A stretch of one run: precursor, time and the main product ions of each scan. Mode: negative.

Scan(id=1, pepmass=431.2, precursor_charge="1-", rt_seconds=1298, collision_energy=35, peaks=[
    (386.0,135),
    (385.0,999),
    (179.0,48)
])

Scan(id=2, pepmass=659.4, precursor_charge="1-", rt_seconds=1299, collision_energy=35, peaks=[
    (613.1,55),
    (600.5,334),
    (599.3,999)
])

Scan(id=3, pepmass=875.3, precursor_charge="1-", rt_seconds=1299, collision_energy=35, peaks=[
    (828.8,765),
    (828.2,93),
    (727.8,999),
    (710.0,230),
    (668.2,115),
    (625.9,46)
])

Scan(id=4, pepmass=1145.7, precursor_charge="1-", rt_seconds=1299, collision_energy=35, peaks=[
    (1127.8,87),
    (1114.2,101),
    (1099.2,343),
    (1098.5,452),
    (1097.8,153),
    (1081.2,348),
    (1043.7,102),
    (1041.3,999),
    (1040.6,96),
    (1034.2,114)
])

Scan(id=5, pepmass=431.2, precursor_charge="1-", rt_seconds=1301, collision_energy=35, peaks=[
    (386.0,178),
    (385.0,999),
    (224.9,52),
    (179.0,96)
])

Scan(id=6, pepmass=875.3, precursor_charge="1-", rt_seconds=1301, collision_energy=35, peaks=[
    (828.7,857),
    (727.8,999),
    (710.0,241),
    (668.2,112),
    (625.9,44)
])

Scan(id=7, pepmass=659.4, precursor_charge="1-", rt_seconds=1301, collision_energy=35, peaks=[
    (600.4,360),
    (599.3,999)
])

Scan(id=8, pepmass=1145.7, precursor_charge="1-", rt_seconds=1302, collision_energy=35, peaks=[
    (1127.4,133),
    (1125.8,164),
    (1122.7,76),
    (1099.8,73),
    (1099.0,360),
    (1098.2,179),
    (1093.1,140),
    (1081.3,134),
    (1053.4,77),
    (1041.2,999)
])

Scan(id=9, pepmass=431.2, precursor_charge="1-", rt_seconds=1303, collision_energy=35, peaks=[
    (386.1,149),
    (385.0,999),
    (224.8,89),
    (178.9,182)
])

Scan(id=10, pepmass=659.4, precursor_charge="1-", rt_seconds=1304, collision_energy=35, peaks=[
    (600.4,378),
    (599.3,999)
])

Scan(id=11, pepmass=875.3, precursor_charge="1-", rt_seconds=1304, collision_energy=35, peaks=[
    (828.7,812),
    (727.9,999),
    (710.0,254),
    (668.2,103)
])

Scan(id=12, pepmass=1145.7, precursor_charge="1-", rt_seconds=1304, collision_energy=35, peaks=[
    (1126.0,139),
    (1123.3,114),
    (1101.5,122),
    (1099.1,538),
    (1097.4,96),
    (1094.6,143),
    (1081.5,183),
    (1041.3,999),
    (1019.7,97),
    (892.1,124)
])

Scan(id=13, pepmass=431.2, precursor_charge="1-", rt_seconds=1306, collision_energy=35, peaks=[
    (386.1,172),
    (385.0,999),
    (224.9,152),
    (223.1,53),
    (179.0,384)
])

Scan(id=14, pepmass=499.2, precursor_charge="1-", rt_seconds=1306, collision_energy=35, peaks=[
    (480.2,513),
    (455.1,334),
    (453.9,729),
    (453.0,999),
    (452.1,619),
    (451.0,359),
    (430.6,505),
    (417.2,353),
    (411.2,833),
    (335.1,300)
])

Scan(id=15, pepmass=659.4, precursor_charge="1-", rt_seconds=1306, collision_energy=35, peaks=[
    (600.3,323),
    (599.3,999)
])

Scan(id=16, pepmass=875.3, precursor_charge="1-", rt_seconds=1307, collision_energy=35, peaks=[
    (828.7,757),
    (727.9,999),
    (710.0,208),
    (668.1,109),
    (625.8,50)
])

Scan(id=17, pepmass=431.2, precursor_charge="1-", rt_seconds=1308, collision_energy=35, peaks=[
    (386.1,176),
    (385.0,999),
    (225.0,419),
    (222.9,42),
    (178.9,741),
    (161.0,86),
    (142.9,65)
])

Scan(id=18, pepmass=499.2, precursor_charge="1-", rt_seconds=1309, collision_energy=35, peaks=[
    (454.3,245),
    (453.0,999),
    (451.9,429),
    (451.2,276),
    (442.7,205),
    (431.0,438),
    (418.3,304),
    (411.2,216),
    (362.8,189),
    (335.0,152)
])

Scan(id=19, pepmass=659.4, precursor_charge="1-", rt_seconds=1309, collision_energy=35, peaks=[
    (600.4,354),
    (599.3,999)
])

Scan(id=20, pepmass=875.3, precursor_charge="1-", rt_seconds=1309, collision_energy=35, peaks=[
    (828.7,835),
    (727.8,999),
    (710.0,190),
    (668.1,90),
    (625.8,55)
])

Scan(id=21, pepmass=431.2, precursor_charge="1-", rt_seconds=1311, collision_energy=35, peaks=[
    (386.1,98),
    (385.0,489),
    (224.8,518),
    (180.0,59),
    (179.0,999),
    (160.9,65),
    (143.0,87)
])

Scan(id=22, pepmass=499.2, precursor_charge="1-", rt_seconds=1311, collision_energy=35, peaks=[
    (480.1,166),
    (477.9,149),
    (455.2,263),
    (454.0,258),
    (453.0,999),
    (452.0,271),
    (451.4,430),
    (432.0,174),
    (430.9,353),
    (417.1,305)
])

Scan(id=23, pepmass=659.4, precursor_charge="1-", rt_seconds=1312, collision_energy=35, peaks=[
    (600.3,323),
    (599.4,999)
])

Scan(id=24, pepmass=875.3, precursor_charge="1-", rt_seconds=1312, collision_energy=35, peaks=[
    (828.8,841),
    (828.1,99),
    (727.8,999),
    (710.0,279),
    (668.1,110)
])

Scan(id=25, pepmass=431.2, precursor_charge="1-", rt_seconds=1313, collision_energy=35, peaks=[
    (385.0,212),
    (224.8,512),
    (180.0,59),
    (178.9,999),
    (161.0,96),
    (142.9,62)
])

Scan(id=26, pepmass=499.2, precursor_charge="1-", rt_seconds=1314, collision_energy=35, peaks=[
    (480.9,273),
    (480.0,295),
    (455.0,375),
    (453.9,353),
    (452.9,999),
    (452.1,701),
    (451.0,509),
    (443.0,349),
    (430.5,224),
    (417.3,408)
])

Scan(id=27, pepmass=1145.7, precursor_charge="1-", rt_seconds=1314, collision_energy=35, peaks=[
    (1126.3,85),
    (1100.7,75),
    (1099.0,193),
    (1098.4,128),
    (1097.8,107),
    (1081.5,78),
    (1052.8,72),
    (1041.3,999),
    (1001.5,107),
    (992.6,74)
])

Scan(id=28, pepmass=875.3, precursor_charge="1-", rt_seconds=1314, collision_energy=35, peaks=[
    (828.8,805),
    (828.0,91),
    (727.8,999),
    (710.1,157),
    (668.1,85),
    (625.8,45)
])

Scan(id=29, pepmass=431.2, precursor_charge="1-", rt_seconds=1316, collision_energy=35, peaks=[
    (385.1,176),
    (224.9,440),
    (178.9,999),
    (161.0,64),
    (143.0,74)
])

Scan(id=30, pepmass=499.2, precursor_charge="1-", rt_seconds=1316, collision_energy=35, peaks=[
    (480.9,301),
    (480.1,303),
    (454.0,339),
    (452.9,999),
    (451.9,238),
    (450.9,344),
    (431.9,201),
    (430.9,302),
    (417.3,217),
    (319.1,208)
])

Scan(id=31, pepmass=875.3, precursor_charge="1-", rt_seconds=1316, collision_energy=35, peaks=[
    (828.8,733),
    (828.2,103),
    (727.8,999),
    (710.0,225),
    (668.1,77)
])

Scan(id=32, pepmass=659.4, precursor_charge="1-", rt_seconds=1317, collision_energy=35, peaks=[
    (600.3,351),
    (599.3,999)
])

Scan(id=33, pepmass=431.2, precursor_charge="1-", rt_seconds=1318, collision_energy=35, peaks=[
    (386.0,41),
    (385.0,226),
    (224.9,562),
    (180.0,57),
    (178.9,999),
    (161.0,79),
    (143.0,70)
])

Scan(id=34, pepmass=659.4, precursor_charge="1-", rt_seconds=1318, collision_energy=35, peaks=[
    (600.3,329),
    (599.3,999)
])

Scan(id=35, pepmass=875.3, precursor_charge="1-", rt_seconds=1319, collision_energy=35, peaks=[
    (828.8,603),
    (828.1,135),
    (727.8,999),
    (710.0,172),
    (668.1,88)
])

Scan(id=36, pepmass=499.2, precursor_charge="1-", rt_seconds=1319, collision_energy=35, peaks=[
    (454.9,412),
    (453.8,339),
    (452.9,986),
    (452.0,738),
    (430.9,456),
    (418.2,453),
    (417.2,999),
    (416.0,438),
    (319.1,719),
    (173.1,383)
])

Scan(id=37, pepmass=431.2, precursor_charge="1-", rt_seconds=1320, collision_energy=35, peaks=[
    (385.0,335),
    (363.0,50),
    (224.8,478),
    (179.0,999),
    (160.9,68),
    (143.0,72)
])

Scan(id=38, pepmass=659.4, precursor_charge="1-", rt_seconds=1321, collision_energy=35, peaks=[
    (613.1,41),
    (600.4,358),
    (599.3,999)
])

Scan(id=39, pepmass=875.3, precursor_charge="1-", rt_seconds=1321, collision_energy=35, peaks=[
    (828.8,822),
    (828.1,74),
    (727.8,999),
    (710.0,204),
    (668.2,124),
    (625.7,45)
])

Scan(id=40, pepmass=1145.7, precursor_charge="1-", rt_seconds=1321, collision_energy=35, peaks=[
    (1101.4,128),
    (1098.9,999),
    (1087.0,149),
    (1084.1,71),
    (1081.4,342),
    (1041.2,879),
    (1030.1,92),
    (980.4,97),
    (840.9,121),
    (679.2,118)
])

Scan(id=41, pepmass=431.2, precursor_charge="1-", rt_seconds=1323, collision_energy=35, peaks=[
    (386.0,89),
    (385.0,759),
    (364.0,92),
    (362.9,258),
    (354.9,58),
    (348.0,93),
    (224.8,587),
    (179.9,69),
    (178.9,999),
    (143.0,71)
])

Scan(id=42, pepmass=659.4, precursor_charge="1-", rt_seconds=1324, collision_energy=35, peaks=[
    (600.3,379),
    (599.3,999),
    (589.9,40)
])

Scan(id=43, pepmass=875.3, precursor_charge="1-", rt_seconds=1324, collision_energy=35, peaks=[
    (828.8,707),
    (828.1,146),
    (727.8,999),
    (709.9,233),
    (668.2,120),
    (625.8,52)
])

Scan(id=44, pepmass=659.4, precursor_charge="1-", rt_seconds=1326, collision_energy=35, peaks=[
    (600.3,351),
    (599.3,999)
])

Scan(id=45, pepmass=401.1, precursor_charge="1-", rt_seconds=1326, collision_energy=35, peaks=[
    (357.1,62),
    (355.7,53),
    (355.0,999),
    (353.9,51),
    (333.7,64),
    (332.9,159),
    (220.9,335),
    (218.9,60)
])

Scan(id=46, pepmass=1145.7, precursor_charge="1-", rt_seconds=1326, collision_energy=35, peaks=[
    (1123.9,88),
    (1111.7,68),
    (1098.9,642),
    (1096.8,164),
    (1081.3,495),
    (1041.1,999),
    (1003.1,302),
    (943.7,81),
    (678.9,88),
    (668.1,65)
])

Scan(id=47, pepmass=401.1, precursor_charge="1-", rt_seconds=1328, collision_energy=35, peaks=[
    (357.1,71),
    (355.9,84),
    (355.0,999),
    (333.0,158),
    (221.0,233),
    (220.0,47),
    (219.1,60)
])

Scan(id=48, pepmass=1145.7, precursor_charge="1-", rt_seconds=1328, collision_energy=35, peaks=[
    (1098.9,215),
    (1097.5,330),
    (1094.3,176),
    (1081.1,196),
    (1067.1,108),
    (1062.8,109),
    (1041.3,999),
    (1004.2,211),
    (1003.3,106),
    (857.4,220)
])

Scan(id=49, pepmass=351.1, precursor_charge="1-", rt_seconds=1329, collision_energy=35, peaks=[
    (333.1,197),
    (306.0,68),
    (292.9,242),
    (250.0,87),
    (249.0,999),
    (231.0,89),
    (113.0,87)
])

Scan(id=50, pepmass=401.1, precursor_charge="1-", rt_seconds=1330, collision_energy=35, peaks=[
    (357.0,68),
    (355.0,999),
    (332.9,72),
    (331.8,44),
    (221.0,237),
    (220.0,74),
    (218.9,90)
])

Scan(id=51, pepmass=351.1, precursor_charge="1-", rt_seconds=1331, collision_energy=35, peaks=[
    (333.1,180),
    (306.0,71),
    (305.2,49),
    (294.8,46),
    (292.9,187),
    (250.1,75),
    (249.0,999),
    (231.0,91),
    (112.8,86)
])

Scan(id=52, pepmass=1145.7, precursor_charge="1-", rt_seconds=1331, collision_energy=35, peaks=[
    (1102.4,90),
    (1100.1,75),
    (1098.9,343),
    (1081.8,92),
    (1081.2,115),
    (1041.2,999),
    (1024.4,80),
    (1004.2,122),
    (1003.0,74),
    (819.1,92)
])

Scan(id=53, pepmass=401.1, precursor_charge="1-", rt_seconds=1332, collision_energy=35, peaks=[
    (356.9,55),
    (355.8,43),
    (355.0,999),
    (332.9,90),
    (221.0,143)
])

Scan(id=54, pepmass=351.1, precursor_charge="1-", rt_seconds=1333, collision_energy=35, peaks=[
    (333.1,190),
    (306.1,65),
    (305.1,118),
    (292.8,230),
    (292.0,59),
    (250.0,100),
    (249.0,999),
    (231.1,85),
    (175.0,50),
    (113.0,97)
])

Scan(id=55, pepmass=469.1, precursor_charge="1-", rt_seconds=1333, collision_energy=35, peaks=[
    (425.1,57),
    (424.0,136),
    (422.7,999),
    (409.5,60),
    (400.7,98),
    (378.0,92),
    (377.2,86),
    (355.0,73),
    (333.0,46),
    (218.9,68)
])

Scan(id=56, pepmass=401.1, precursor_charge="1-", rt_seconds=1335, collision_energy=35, peaks=[
    (355.0,999),
    (332.8,87),
    (308.9,46),
    (220.9,204)
])

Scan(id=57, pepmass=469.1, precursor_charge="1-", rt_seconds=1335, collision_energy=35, peaks=[
    (424.0,52),
    (422.9,999),
    (409.8,40),
    (400.8,56),
    (384.9,49),
    (378.0,68),
    (377.2,107),
    (356.1,47),
    (355.0,43)
])

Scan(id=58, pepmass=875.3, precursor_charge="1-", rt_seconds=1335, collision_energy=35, peaks=[
    (828.8,812),
    (727.8,999),
    (710.1,178),
    (668.2,89)
])

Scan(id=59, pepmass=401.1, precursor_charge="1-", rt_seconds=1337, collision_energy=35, peaks=[
    (355.0,999),
    (354.4,61),
    (333.0,109),
    (220.9,163),
    (220.0,54)
])

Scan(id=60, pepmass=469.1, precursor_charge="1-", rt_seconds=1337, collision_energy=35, peaks=[
    (422.8,999),
    (378.2,51),
    (377.0,72)
])

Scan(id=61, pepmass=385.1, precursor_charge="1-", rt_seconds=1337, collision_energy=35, peaks=[
    (347.9,49),
    (325.0,108),
    (295.0,139),
    (277.1,46),
    (265.1,141),
    (248.0,55),
    (247.0,564),
    (224.0,96),
    (223.0,999),
    (205.0,433)
])

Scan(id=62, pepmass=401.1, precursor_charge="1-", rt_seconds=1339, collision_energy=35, peaks=[
    (355.9,50),
    (355.0,999),
    (332.9,63),
    (220.9,201),
    (218.9,62)
])

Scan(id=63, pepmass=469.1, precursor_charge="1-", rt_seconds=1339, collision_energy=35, peaks=[
    (423.8,86),
    (422.9,999),
    (400.9,72),
    (378.3,59),
    (377.0,88)
])

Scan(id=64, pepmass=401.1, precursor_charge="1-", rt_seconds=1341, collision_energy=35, peaks=[
    (382.9,51),
    (356.1,41),
    (355.0,999),
    (333.0,75),
    (332.0,53),
    (220.9,177)
])

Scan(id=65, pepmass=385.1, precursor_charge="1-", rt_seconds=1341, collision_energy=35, peaks=[
    (325.0,71),
    (295.0,73),
    (265.1,120),
    (248.0,71),
    (247.0,522),
    (224.0,93),
    (223.0,999),
    (206.0,51),
    (205.0,432)
])

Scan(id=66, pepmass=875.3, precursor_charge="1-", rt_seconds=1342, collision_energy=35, peaks=[
    (828.7,880),
    (828.0,76),
    (727.8,999),
    (710.1,199),
    (668.1,109),
    (625.9,45)
])

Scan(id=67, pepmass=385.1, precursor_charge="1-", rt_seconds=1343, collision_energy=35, peaks=[
    (325.0,63),
    (295.1,86),
    (264.9,122),
    (248.1,59),
    (247.0,546),
    (224.1,90),
    (223.0,999),
    (206.1,57),
    (205.0,449)
])

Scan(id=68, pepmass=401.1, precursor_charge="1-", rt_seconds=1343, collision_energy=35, peaks=[
    (355.0,999),
    (333.0,84),
    (220.9,144)
])

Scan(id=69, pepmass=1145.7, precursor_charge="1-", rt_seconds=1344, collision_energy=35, peaks=[
    (1100.6,92),
    (1099.0,392),
    (1081.2,241),
    (1045.7,91),
    (1041.2,999),
    (1005.1,73),
    (879.8,77),
    (842.1,77),
    (841.0,98),
    (619.1,84)
])

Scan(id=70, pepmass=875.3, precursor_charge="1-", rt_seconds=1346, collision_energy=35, peaks=[
    (828.6,932),
    (727.8,999),
    (710.1,243),
    (668.1,95),
    (625.8,45)
])

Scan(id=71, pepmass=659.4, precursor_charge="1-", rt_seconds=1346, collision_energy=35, peaks=[
    (613.1,45),
    (600.3,323),
    (599.3,999)
])

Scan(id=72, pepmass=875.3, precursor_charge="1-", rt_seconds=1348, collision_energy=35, peaks=[
    (828.8,829),
    (828.2,108),
    (727.9,999),
    (727.2,112),
    (710.0,286),
    (668.2,124),
    (625.6,45)
])

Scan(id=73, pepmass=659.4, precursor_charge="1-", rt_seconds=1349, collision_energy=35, peaks=[
    (600.3,379),
    (599.3,999)
])

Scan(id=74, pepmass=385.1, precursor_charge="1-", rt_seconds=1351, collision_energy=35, peaks=[
    (347.9,57),
    (325.1,99),
    (295.0,167),
    (265.0,168),
    (248.0,57),
    (247.0,479),
    (224.1,94),
    (223.0,999),
    (206.0,51),
    (205.0,447)
])

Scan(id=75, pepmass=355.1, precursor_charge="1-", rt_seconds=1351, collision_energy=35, peaks=[
    (295.0,78),
    (286.8,222),
    (265.1,98),
    (235.0,131),
    (223.0,76),
    (217.0,677),
    (194.0,99),
    (192.9,999),
    (191.0,180),
    (175.0,360)
])

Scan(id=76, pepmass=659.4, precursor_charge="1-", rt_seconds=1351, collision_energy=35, peaks=[
    (613.4,42),
    (600.3,308),
    (599.3,999)
])

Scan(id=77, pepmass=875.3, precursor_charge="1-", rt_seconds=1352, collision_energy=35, peaks=[
    (828.9,817),
    (828.1,93),
    (727.8,999),
    (710.0,215),
    (668.2,100),
    (625.5,40)
])

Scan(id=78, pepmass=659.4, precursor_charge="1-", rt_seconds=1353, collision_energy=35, peaks=[
    (600.4,309),
    (599.3,999)
])

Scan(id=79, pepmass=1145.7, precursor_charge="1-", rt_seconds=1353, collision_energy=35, peaks=[
    (1099.2,264),
    (1097.2,46),
    (1081.5,161),
    (1075.2,55),
    (1041.1,999),
    (1035.5,70),
    (1003.3,66),
    (936.0,55),
    (842.4,59),
    (664.2,53)
])

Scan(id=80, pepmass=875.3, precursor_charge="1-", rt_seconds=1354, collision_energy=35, peaks=[
    (828.7,782),
    (828.0,96),
    (727.9,999),
    (710.2,176),
    (668.1,100)
])

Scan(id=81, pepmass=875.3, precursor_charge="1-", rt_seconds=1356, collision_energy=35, peaks=[
    (828.8,678),
    (828.2,170),
    (727.8,999),
    (710.0,206),
    (668.2,97),
    (625.7,48)
])

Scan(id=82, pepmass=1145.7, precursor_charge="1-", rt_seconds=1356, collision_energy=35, peaks=[
    (1125.6,158),
    (1124.5,174),
    (1114.7,109),
    (1099.2,385),
    (1098.1,566),
    (1097.3,215),
    (1081.5,498),
    (1041.2,999),
    (857.3,205),
    (841.1,321)
])

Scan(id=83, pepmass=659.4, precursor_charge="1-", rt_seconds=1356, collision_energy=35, peaks=[
    (600.3,337),
    (599.3,999)
])

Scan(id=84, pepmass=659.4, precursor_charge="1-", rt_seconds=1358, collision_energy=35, peaks=[
    (600.3,369),
    (599.3,999)
])

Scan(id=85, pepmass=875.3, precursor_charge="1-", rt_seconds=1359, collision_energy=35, peaks=[
    (828.7,735),
    (828.1,113),
    (727.8,999),
    (727.2,65),
    (710.1,210),
    (668.1,88)
])

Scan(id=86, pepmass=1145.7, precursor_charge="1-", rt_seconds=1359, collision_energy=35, peaks=[
    (1098.9,361),
    (1098.1,153),
    (1097.1,58),
    (1081.5,128),
    (1042.0,104),
    (1041.1,999),
    (1002.9,96),
    (943.4,87),
    (924.9,137),
    (781.4,56)
])

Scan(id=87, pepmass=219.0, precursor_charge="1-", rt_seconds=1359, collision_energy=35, peaks=[
    (161.9,56),
    (160.9,999)
])

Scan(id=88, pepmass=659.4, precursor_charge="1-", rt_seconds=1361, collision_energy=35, peaks=[
    (600.3,310),
    (599.3,999)
])

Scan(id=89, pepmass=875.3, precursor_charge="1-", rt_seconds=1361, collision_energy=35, peaks=[
    (828.7,905),
    (727.8,999),
    (710.1,235),
    (668.2,104),
    (625.8,42)
])

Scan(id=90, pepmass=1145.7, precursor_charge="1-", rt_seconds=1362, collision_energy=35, peaks=[
    (1128.0,132),
    (1123.5,120),
    (1099.3,232),
    (1098.5,345),
    (1081.3,487),
    (1041.4,999),
    (1040.8,267),
    (1004.3,160),
    (1003.3,155),
    (985.1,131)
])

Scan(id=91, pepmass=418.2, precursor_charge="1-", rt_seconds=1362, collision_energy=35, peaks=[
    (400.2,238),
    (370.9,111),
    (350.9,558),
    (349.9,172),
    (348.8,999),
    (306.0,74),
    (305.0,197),
    (256.1,138),
    (208.1,105),
    (206.9,90)
])

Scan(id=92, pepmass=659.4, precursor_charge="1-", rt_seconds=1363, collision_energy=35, peaks=[
    (600.3,325),
    (599.3,999)
])

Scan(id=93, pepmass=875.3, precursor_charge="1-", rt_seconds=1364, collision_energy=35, peaks=[
    (828.7,914),
    (727.8,999),
    (709.9,218),
    (668.1,85),
    (625.7,63)
])

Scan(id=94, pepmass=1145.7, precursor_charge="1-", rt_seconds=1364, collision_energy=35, peaks=[
    (1124.9,61),
    (1098.9,368),
    (1097.8,68),
    (1081.3,137),
    (1065.2,49),
    (1054.2,55),
    (1041.2,999),
    (925.6,46),
    (827.2,70),
    (679.0,44)
])

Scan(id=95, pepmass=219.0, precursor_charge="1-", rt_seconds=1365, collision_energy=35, peaks=[
    (161.9,69),
    (160.9,999)
])

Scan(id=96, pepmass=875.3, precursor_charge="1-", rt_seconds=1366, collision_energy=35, peaks=[
    (828.8,826),
    (828.2,218),
    (727.9,999),
    (727.2,148),
    (710.0,245),
    (668.1,76),
    (625.7,40)
])

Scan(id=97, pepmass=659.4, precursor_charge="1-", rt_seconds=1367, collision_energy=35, peaks=[
    (600.3,322),
    (599.3,999)
])

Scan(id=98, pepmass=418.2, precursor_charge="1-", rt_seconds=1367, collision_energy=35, peaks=[
    (400.2,262),
    (372.9,102),
    (370.8,169),
    (350.9,809),
    (349.8,151),
    (348.8,999),
    (305.0,169),
    (256.0,256),
    (207.9,101),
    (207.1,138)
])

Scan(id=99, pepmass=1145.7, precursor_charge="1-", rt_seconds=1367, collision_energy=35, peaks=[
    (1099.1,366),
    (1098.2,73),
    (1080.9,110),
    (1043.5,84),
    (1041.2,999),
    (987.2,66),
    (985.6,73),
    (944.8,47),
    (842.9,49),
    (679.1,119)
])

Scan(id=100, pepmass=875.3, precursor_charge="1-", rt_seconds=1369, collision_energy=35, peaks=[
    (828.7,934),
    (727.8,999),
    (710.2,206),
    (668.2,86)
])
